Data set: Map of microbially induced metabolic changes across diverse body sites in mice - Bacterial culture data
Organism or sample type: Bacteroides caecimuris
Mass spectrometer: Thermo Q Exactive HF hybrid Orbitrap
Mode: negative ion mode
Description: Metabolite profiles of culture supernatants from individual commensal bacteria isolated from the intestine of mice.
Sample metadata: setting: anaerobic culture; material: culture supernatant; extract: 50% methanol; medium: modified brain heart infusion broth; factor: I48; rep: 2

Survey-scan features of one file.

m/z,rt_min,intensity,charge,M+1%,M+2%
112.975,6.63,2.1e4,-,-,-
226.799,6.63,1.8e4,-,-,-
254.904,6.64,1.2e5,-,-,-
322.891,6.64,1.1e5,-,-,-
374.905,6.64,1.0e5,-,-,-
224.802,6.64,9.2e4,-,-,-
308.915,6.64,8.3e4,-,-,-
314.860,6.64,6.0e4,-,-,-
135.970,6.64,5.7e4,-,-,-
390.879,6.64,5.2e4,-,-,-
380.850,6.64,4.1e4,-,-,-
324.888,6.64,3.7e4,-,-,-
248.886,6.64,3.6e4,-,-,-
316.873,6.64,3.2e4,-,-,-
376.902,6.64,2.6e4,-,-,-
92.919,6.64,2.4e4,-,-,-
338.865,6.64,2.2e4,-,-,-
384.860,6.64,2.0e4,-,-,-
392.876,6.64,1.6e4,-,-,-
136.909,6.65,1.0e5,-,-,-
294.802,6.65,8.4e4,-,-,-
183.847,6.65,7.0e4,-,-,-
182.896,6.65,5.5e4,-,-,-
256.901,6.65,2.7e4,-,-,-
420.748,6.65,2.4e4,-,-,-
186.917,6.65,2.0e4,-,-,-
418.751,6.65,1.3e4,-,-,-
92.911,6.66,1.1e5,-,-,-
125.873,6.66,1.1e5,-,-,-
234.847,6.66,5.1e4,-,-,-
236.844,6.66,4.6e4,-,-,-
247.111,6.66,2.4e4,-,-,-
495.678,6.66,1.8e4,-,-,-
177.859,6.66,1.7e4,-,-,-
390.059,6.66,1.7e4,-,-,-
223.899,6.66,1.6e4,-,-,-
650.495,6.66,1.6e4,-,-,-
678.264,6.66,1.4e4,-,-,-
199.752,6.66,1.4e4,-,-,-
316.721,6.66,1.4e4,-,-,-
